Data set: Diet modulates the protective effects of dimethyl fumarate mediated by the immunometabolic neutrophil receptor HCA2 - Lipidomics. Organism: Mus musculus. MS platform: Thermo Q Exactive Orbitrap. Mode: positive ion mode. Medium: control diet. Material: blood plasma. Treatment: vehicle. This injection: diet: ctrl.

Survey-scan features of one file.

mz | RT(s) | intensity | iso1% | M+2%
1034.790 | 1131 | 2.6e6 | 60 | -
918.808 | 1131 | 2.3e6 | 57 | -
984.774 | 1131 | 1.9e6 | 70 | 23
1973.459 | 1131 | 1.9e6 | - | -
636.663 | 1131 | 1.5e6 | 49 | -
983.778 | 1131 | 8.8e5 | - | -
1918.484 | 1131 | 7.2e5 | - | -
878.721 | 1131 | 6.5e5 | 74 | -
1818.451 | 1131 | 6.0e5 | - | -
645.486 | 1131 | 5.9e5 | - | -
619.601 | 1131 | 5.8e5 | - | -
955.756 | 1131 | 5.7e5 | - | -
883.679 | 1131 | 5.6e5 | 40 | -
1201.683 | 1131 | 5.5e5 | - | -
981.772 | 1131 | 5.5e5 | - | -
1069.797 | 1131 | 5.4e5 | - | -
654.638 | 1131 | 5.3e5 | 45 | -
1151.673 | 1131 | 5.2e5 | 96 | -
628.623 | 1131 | 5.1e5 | - | -
1846.408 | 1131 | 5.0e5 | 125 | -
695.501 | 1131 | 4.7e5 | - | -
666.675 | 1131 | 4.6e5 | - | -
1073.753 | 1131 | 3.9e5 | - | -
1897.429 | 1131 | 3.1e5 | - | -
853.726 | 1131 | 3.0e5 | - | -
928.738 | 1131 | 2.9e5 | - | -
1509.284 | 1131 | 2.8e5 | - | -
1770.381 | 1131 | 2.2e5 | 123 | -
790.690 | 1133 | 3.6e6 | 63 | 18
1020.796 | 1133 | 3.5e6 | 75 | 26
633.577 | 1133 | 2.6e6 | 41 | -
764.674 | 1133 | 2.1e6 | 59 | -
795.645 | 1133 | 1.8e6 | 47 | -
1042.782 | 1133 | 1.8e6 | 85 | -
769.629 | 1133 | 1.4e6 | 42 | -
866.776 | 1133 | 1.1e6 | 58 | 22
828.707 | 1133 | 1.1e6 | 44 | -
1033.791 | 1133 | 1.1e6 | - | -
1047.737 | 1133 | 9.7e5 | 57 | -
551.502 | 1133 | 9.5e5 | 43 | -
